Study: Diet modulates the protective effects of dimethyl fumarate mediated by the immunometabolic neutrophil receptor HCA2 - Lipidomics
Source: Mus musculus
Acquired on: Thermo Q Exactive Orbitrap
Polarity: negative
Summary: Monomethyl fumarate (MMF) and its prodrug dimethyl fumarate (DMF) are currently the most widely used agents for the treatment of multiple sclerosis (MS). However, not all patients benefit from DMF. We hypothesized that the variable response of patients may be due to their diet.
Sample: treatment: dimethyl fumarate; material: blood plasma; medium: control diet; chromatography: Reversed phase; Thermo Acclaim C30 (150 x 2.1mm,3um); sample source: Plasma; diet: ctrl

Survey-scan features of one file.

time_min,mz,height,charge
21.75,316.9477,9.9e4,-
21.75,660.8734,9.5e4,-
21.75,850.8205,8.9e4,-
21.75,565.1263,8.9e4,1
21.75,648.8548,8.8e4,-
21.75,673.8771,8.6e4,-
21.75,796.8481,8.6e4,-
21.75,942.8528,8.5e4,-
21.75,996.8250,8.0e4,-
21.75,633.1142,7.9e4,-
21.75,537.9012,7.8e4,-
21.75,616.9300,7.8e4,-
21.75,864.8363,7.2e4,-
21.75,701.1020,6.9e4,-
21.75,684.9176,6.8e4,-
21.75,524.8975,6.6e4,-
21.75,918.8086,6.5e4,-
21.75,512.8787,6.4e4,-
21.75,630.8871,6.3e4,-
21.75,1010.8404,6.2e4,-
21.75,769.0893,6.0e4,-
21.75,752.9048,5.9e4,-
21.75,698.8744,5.8e4,-
21.75,820.8932,5.8e4,-
21.75,632.9252,5.6e4,-
21.75,837.0773,5.5e4,-
21.75,932.8244,5.5e4,-
21.75,548.9421,5.5e4,-
21.75,766.8617,5.4e4,-
21.75,986.7944,5.1e4,-
21.75,784.8303,5.1e4,-
21.75,1064.8124,5.1e4,-
21.75,442.8944,4.8e4,-
21.75,568.8408,4.8e4,-
21.75,700.9126,4.6e4,-
21.75,636.8299,4.5e4,-
21.75,564.9371,4.3e4,-
21.75,704.8179,4.3e4,-
21.75,351.1347,4.0e4,1
21.75,1078.8270,3.8e4,-
21.75,638.8262,3.8e4,-
21.75,730.8586,3.7e4,-
21.75,772.8052,3.7e4,-
21.75,834.8500,3.6e4,-
21.75,956.8673,3.5e4,-
22.03,315.0420,1.1e5,-
22.03,378.1542,6.7e4,-
22.08,578.8706,3.6e5,1
22.08,646.8587,3.2e5,1
22.08,510.8826,2.2e5,1
22.08,592.8864,1.2e5,-
22.08,660.8741,1.1e5,-
22.08,537.9016,1.1e5,-
22.08,497.1394,8.3e4,-
22.08,630.8879,7.7e4,-
22.08,524.8984,7.3e4,-
22.08,429.1515,6.4e4,1
22.08,548.9427,6.3e4,-
22.08,568.8419,5.9e4,-
22.08,564.9381,5.1e4,-
22.08,700.9138,5.1e4,-
22.08,687.8932,5.1e4,-
22.08,562.9001,4.8e4,-
22.08,595.8612,4.8e4,-
22.08,500.8540,3.6e4,-
22.08,551.9178,3.6e4,-
22.08,469.9138,3.5e4,-
22.13,714.8464,3.0e5,-
22.13,918.8092,1.8e5,1
22.13,796.8496,1.3e5,1
22.13,864.8376,1.2e5,-
22.13,605.8895,1.2e5,1
22.13,716.8438,1.0e5,-
22.13,784.8314,9.7e4,-
22.13,698.8748,8.6e4,1
22.13,633.1149,7.6e4,-
22.13,834.8505,6.6e4,-
22.13,704.8192,5.8e4,-
22.13,772.8072,5.8e4,-
22.13,755.8812,5.4e4,-
22.13,636.8311,5.2e4,-
22.13,908.7827,4.7e4,-
22.13,848.8667,4.5e4,-
22.13,780.8793,4.5e4,-
22.13,730.8594,4.4e4,-
22.13,782.9152,4.4e4,-
22.13,442.8950,4.3e4,-
22.13,662.8719,4.2e4,-
22.13,878.8527,4.2e4,-
22.13,783.8360,4.1e4,-
22.13,712.8916,4.1e4,-
22.13,810.8644,3.9e4,-
22.13,731.8366,3.9e4,-
22.13,663.8497,3.9e4,-
22.13,1038.8164,3.7e4,-
22.13,646.9417,3.6e4,-
22.13,990.7846,3.6e4,-
22.18,1054.7826,8.8e4,-
22.18,769.0906,7.9e4,1
22.18,976.7673,3.7e4,-
22.28,782.8340,2.5e5,-
22.28,850.8214,2.1e5,1
22.28,728.8619,1.4e5,1
22.28,932.8254,1.2e5,1
22.28,673.8773,1.1e5,-
22.28,565.1270,8.7e4,-
22.28,809.8531,8.3e4,-
22.28,877.8408,7.5e4,-
22.28,905.0663,7.1e4,1
22.28,916.8558,5.0e4,-
22.28,970.8279,4.9e4,-
22.28,619.9053,4.8e4,-
22.28,836.8901,4.7e4,1
22.28,1041.0423,4.5e4,-
22.28,988.7924,4.5e4,-
22.28,840.7945,4.5e4,-
22.28,891.8584,4.0e4,-
22.28,714.9291,3.9e4,-
22.28,984.8449,3.8e4,-
22.32,676.3987,1.4e5,-
22.32,986.7959,1.3e5,-
22.32,686.4272,1.2e5,-
22.32,741.8651,1.1e5,-
22.32,714.4584,9.5e4,1
22.32,648.3666,9.0e4,1
22.32,1000.8125,9.0e4,-
22.32,658.3956,8.9e4,1
22.32,766.8621,7.9e4,-
22.32,837.0779,7.9e4,-
22.32,861.8563,7.7e4,-
22.32,973.0545,6.1e4,1
22.32,945.8274,6.1e4,1
22.32,632.9262,5.9e4,-
22.32,816.5557,5.8e4,1
22.32,902.8398,5.3e4,1
22.32,666.3690,5.3e4,-
22.32,760.4927,5.1e4,-
22.32,678.3959,4.9e4,1
22.32,1013.8168,4.9e4,1
22.32,768.9016,4.5e4,1
22.32,826.5860,4.4e4,-
22.32,428.0704,4.3e4,-
22.32,1027.8367,4.2e4,-
22.32,798.5533,4.2e4,-
22.32,788.5245,4.2e4,-
22.32,823.8696,4.1e4,-
22.32,959.8485,4.1e4,-
22.32,918.8911,3.9e4,-
22.32,972.8677,3.9e4,1
22.32,774.8050,3.8e4,-
22.32,438.0993,3.8e4,-
22.32,743.4937,3.6e4,-
22.37,1068.7979,7.1e4,-
22.37,920.8058,6.1e4,-
22.37,850.9041,4.4e4,-
22.37,866.8367,4.3e4,-
22.37,1002.8123,4.2e4,-
22.37,1056.7807,4.0e4,-
22.42,701.1026,7.1e4,-
22.51,844.5871,4.9e4,1
23.13,648.3670,5.5e4,1
23.21,459.3279,6.6e4,1
23.40,686.4272,1.6e5,1
23.40,704.4299,1.3e5,1
23.40,714.4587,1.2e5,1
23.40,658.3956,1.0e5,1
23.40,648.3668,1.0e5,1
23.40,732.4610,1.0e5,-
23.40,678.3955,7.6e4,-
23.40,677.4008,7.6e4,-
23.40,742.4902,7.4e4,1
23.40,666.3695,6.1e4,-
23.40,788.5237,5.7e4,-
23.40,668.3672,3.9e4,-
23.40,700.4438,3.8e4,-
23.40,638.3381,3.8e4,-
23.40,734.4599,3.8e4,-
23.40,928.6819,3.8e4,-
23.52,828.8519,3.6e4,-
23.55,1066.8070,3.8e4,1
23.55,787.8493,3.5e4,-
23.58,901.8529,4.0e4,-
23.70,731.8845,4.8e4,-
23.70,867.8583,3.8e4,-
23.84,840.8739,3.5e4,-
23.93,964.8256,4.1e4,-
24.14,962.8339,3.9e4,-
24.21,930.8351,4.0e4,-
24.24,690.8831,4.7e4,-
24.24,969.8406,4.0e4,-
24.24,760.8627,3.6e4,-
24.26,1190.7562,4.5e4,-
24.26,719.8609,3.5e4,-
24.29,799.8716,4.7e4,-
24.35,1136.7865,5.2e4,-
24.35,935.8458,4.4e4,-
24.35,1149.7909,4.2e4,-
24.35,1134.7950,3.5e4,-
24.44,908.8619,4.0e4,-
24.46,1122.7689,6.0e4,-
24.49,1340.7494,3.5e4,-
24.51,833.8643,4.7e4,-
24.51,1137.9289,4.3e4,-
24.53,1003.8340,3.7e4,-
24.71,1136.9256,5.0e4,-
24.71,746.5125,3.7e4,1
24.71,619.7731,3.5e4,-
24.73,676.3974,3.4e5,1
24.73,686.4263,2.8e5,1
24.73,704.4288,2.6e5,1
24.73,648.3661,2.3e5,1
24.73,714.4577,2.0e5,1
24.73,658.3950,1.6e5,1
24.73,438.0990,1.5e5,-
24.73,732.4603,1.5e5,1
24.73,760.4913,1.4e5,1
24.73,742.4896,1.3e5,1
24.73,770.5205,1.2e5,-
24.73,352.8541,1.1e5,-
24.73,428.0700,1.1e5,-
24.73,666.3685,1.1e5,1
24.73,366.8695,9.9e4,-
24.73,700.4787,8.9e4,-
24.73,571.8502,8.7e4,-
24.73,788.5226,8.4e4,1
24.73,694.3999,8.3e4,1
24.73,638.3372,7.6e4,1
24.73,557.8347,7.4e4,-
24.73,798.5520,7.1e4,-
24.73,420.8418,7.1e4,-
24.73,690.4497,7.1e4,1
24.73,700.4427,7.0e4,1
24.73,728.5101,6.9e4,1
24.73,826.5838,6.8e4,1
24.73,816.5546,6.1e4,1
24.73,585.8662,5.8e4,-
24.73,722.4312,5.7e4,1
24.73,1164.9582,5.7e4,1
24.73,756.5414,5.6e4,1
24.73,1192.9887,5.6e4,-
24.73,434.8574,5.4e4,-
24.73,844.5860,5.1e4,1
24.73,728.4741,5.0e4,-
24.73,672.4472,5.0e4,1
24.73,503.8823,4.8e4,-
24.73,366.9059,4.6e4,1
24.73,670.7321,4.5e4,-
24.73,750.4627,4.4e4,-
24.73,718.4812,4.1e4,-
24.73,1126.8969,4.1e4,-
24.73,854.6154,4.1e4,1
24.73,872.6172,4.0e4,1
24.73,1182.9609,3.9e4,-
24.73,784.5729,3.7e4,-
24.73,488.8295,3.6e4,-
24.73,430.0668,3.6e4,-
24.73,500.7852,3.6e4,-
24.73,756.5050,3.5e4,1
24.76,1249.0497,4.1e4,1
24.76,1277.0820,3.9e4,-
24.83,1193.9920,4.5e4,-
24.85,1221.0188,5.0e4,1
24.85,1306.1158,3.7e4,-
25.09,1258.7439,4.4e4,-
25.11,1127.9005,3.5e4,1
25.32,894.8444,3.8e4,-
25.34,1037.8269,4.8e4,-
25.56,1081.8028,4.3e4,-
25.58,1217.7790,3.5e4,-
25.67,758.8689,7.3e4,-
25.74,1154.9296,4.4e4,-
26.19,1147.8167,3.8e4,-
26.44,1204.7740,4.5e4,-
26.46,1066.8077,3.6e4,-
26.53,1011.8458,4.1e4,-
26.53,901.8519,3.5e4,-
26.99,1024.8571,6.5e4,-
27.78,1272.7602,4.3e4,-
28.26,1269.7719,3.7e4,-
28.32,1044.8354,3.5e4,-
28.45,634.8889,4.6e4,-
28.48,566.9010,3.8e4,-
28.71,1133.7991,3.7e4,-
28.91,638.8226,5.9e4,-
29.30,702.8771,4.5e4,-
29.79,648.3659,1.5e5,-
29.79,677.4002,1.1e5,-
29.79,705.4314,9.4e4,-
29.79,715.4605,8.3e4,-
29.79,734.4586,6.2e4,1
29.81,700.4428,5.4e4,-
29.81,784.5723,3.5e4,1
29.83,861.8276,3.6e4,-
29.85,686.4260,2.5e5,-
29.85,672.4461,4.8e4,-
29.85,672.4113,4.3e4,1
29.85,756.5409,4.2e4,-
29.88,638.3371,5.2e4,-
29.90,711.8397,7.1e4,-
29.90,725.8535,4.7e4,-
29.90,707.4291,3.5e4,-
29.92,640.3343,3.5e4,-
30.33,790.5214,3.9e4,-
30.40,1003.8325,4.0e4,-
30.40,969.8395,3.6e4,-
30.74,428.0698,6.2e4,-
30.76,1105.8140,3.5e4,-
30.92,697.8883,3.8e4,-
31.10,1472.7378,4.2e4,-
31.26,570.8341,3.9e4,-
31.58,589.8797,4.5e4,-
32.05,1201.7848,3.5e4,-
32.05,1133.7988,3.5e4,-
32.16,946.8380,3.7e4,-
32.27,657.8669,5.5e4,-
32.29,910.7721,4.3e4,-
32.49,935.8454,3.8e4,-
32.60,702.8774,4.2e4,-
33.12,706.8098,4.2e4,-
33.12,793.8401,3.8e4,-
33.14,816.5536,6.6e4,-
33.14,728.5096,6.2e4,-
33.14,688.4299,3.6e4,-
33.16,771.5232,5.4e4,-
33.16,624.8045,5.1e4,-
33.16,575.8641,4.8e4,-
33.16,502.8452,4.2e4,-
33.16,842.7844,3.5e4,-
33.20,733.4632,6.5e4,-
33.22,659.3978,6.7e4,-
33.22,978.7599,3.8e4,-
33.34,662.4180,3.9e4,-
33.36,585.8660,7.9e4,-
33.62,488.8290,4.4e4,-
33.62,656.7161,3.6e4,-
33.80,634.8891,3.5e4,-
33.93,861.8280,3.6e4,-
34.10,556.8166,4.1e4,-
34.18,366.8693,1.0e5,-
34.18,779.8273,6.4e4,-
34.29,1222.0218,3.7e4,-
34.45,702.8770,3.6e4,-
34.83,553.8399,4.6e4,-
34.98,929.8188,3.9e4,-
35.47,352.8538,1.4e5,-
35.47,434.8569,7.5e4,-
35.47,684.7474,4.0e4,-
35.47,516.7960,3.8e4,-
35.73,650.3632,5.8e4,-
35.78,799.5545,3.9e4,-
35.80,420.8414,9.8e4,-
35.80,567.8557,5.6e4,-
35.80,701.4812,4.1e4,-
35.80,521.8922,3.8e4,-
35.82,366.9057,5.8e4,-
35.82,915.8018,4.8e4,-
35.82,793.8395,4.3e4,-
36.51,571.8502,1.4e5,-
36.51,514.8004,8.7e4,-
36.51,670.7316,6.5e4,-
36.51,479.8029,3.5e4,-
36.67,503.8818,5.2e4,-
36.67,507.8762,4.3e4,-
36.69,874.8640,5.5e5,1
36.69,1146.8143,2.9e5,1
36.69,1418.7636,1.7e5,-
36.69,1003.8309,1.7e5,2
36.69,820.8929,1.4e5,-
36.69,752.9052,1.2e5,-
36.69,690.8790,1.1e5,-
36.69,557.8342,1.0e5,-
36.69,684.9175,1.0e5,-
36.69,956.8694,1.0e5,-
36.69,1364.7926,7.5e4,-
36.69,840.8708,7.2e4,-
36.69,1310.7628,6.7e4,-
36.69,551.7849,6.0e4,-
36.69,1160.8329,5.4e4,-
36.75,738.8890,7.0e5,1
36.75,670.9014,6.8e5,1
36.75,806.8764,6.1e5,1
36.75,1064.8104,5.7e5,1
36.75,452.9228,5.1e5,1
36.75,534.9264,4.9e5,1
36.75,1132.7979,4.7e5,1
36.75,942.8516,4.7e5,1
36.75,1010.8393,4.1e5,1
36.75,1078.8266,3.7e5,-
36.75,1200.7852,3.5e5,1
36.75,1350.7754,2.9e5,-
36.75,1268.7719,2.9e5,1
36.75,1214.8021,2.8e5,-
36.75,969.8376,2.7e5,1
36.75,1037.8251,2.6e5,1
36.75,1071.8181,2.6e5,-
36.75,1173.7992,2.4e5,-
36.75,962.8289,2.4e5,-
36.75,1030.8170,2.3e5,-
36.75,1336.7582,2.2e5,-
36.75,1404.7459,2.2e5,1
